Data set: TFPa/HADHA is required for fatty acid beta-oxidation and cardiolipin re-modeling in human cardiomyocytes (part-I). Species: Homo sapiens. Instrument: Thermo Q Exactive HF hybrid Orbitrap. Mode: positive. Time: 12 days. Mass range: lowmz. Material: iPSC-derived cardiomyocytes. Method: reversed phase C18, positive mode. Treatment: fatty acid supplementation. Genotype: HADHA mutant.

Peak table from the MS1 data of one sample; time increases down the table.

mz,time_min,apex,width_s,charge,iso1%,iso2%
691.510,4.97,1.2e6,9,-,-,-
733.660,4.97,9.4e5,5,-,-,-
536.503,4.97,7.7e5,3,-,-,-
710.513,4.97,6.4e5,2,-,-,-
764.531,4.97,5.5e5,2,-,-,-
826.559,4.97,3.4e5,5,-,-,-
183.140,4.97,3.2e5,6,-,-,-
215.088,4.97,6.3e5,5,-,-,-
754.537,4.97,3.3e5,5,-,-,-
812.149,4.98,5.4e5,4,-,-,-
196.399,4.99,2.6e6,5,-,-,-
816.590,4.99,1.6e6,4,1,52,-
185.132,4.99,3.5e5,4,-,-,-
858.598,5.00,5.8e5,3,-,-,-
599.503,5.00,2.3e5,3,-,-,-
788.596,5.01,3.1e6,5,-,-,-
837.610,5.01,9.1e5,5,-,-,-
796.076,5.01,7.8e5,3,-,-,-
196.650,5.01,6.4e5,4,-,-,-
185.127,5.01,6.1e5,3,-,-,-
183.135,5.01,5.9e5,5,-,-,-
209.081,5.01,4.8e5,5,-,-,-
784.188,5.01,2.9e5,4,-,-,-
279.150,5.01,2.5e5,3,-,-,-
785.673,5.02,2.5e6,4,-,-,-
742.573,5.02,1.1e6,7,-,-,-
775.548,5.02,8.5e5,3,1,58,-
774.543,5.02,7.5e5,4,-,-,-
206.089,5.02,6.0e5,3,-,-,-
842.628,5.02,2.9e5,3,-,-,-
755.542,5.02,2.7e5,5,-,-,-
756.552,5.02,2.4e5,2,-,-,-
796.584,5.04,2.8e6,6,1,58,19
690.507,5.04,2.4e6,9,-,-,-
860.616,5.04,1.9e6,4,1,70,23
304.214,5.04,6.4e5,4,-,-,-
159.030,5.04,5.6e5,5,-,-,-
731.607,5.04,7.7e5,2,-,-,-
478.389,5.04,5.4e5,2,-,-,-
748.606,5.04,5.4e5,2,-,-,-
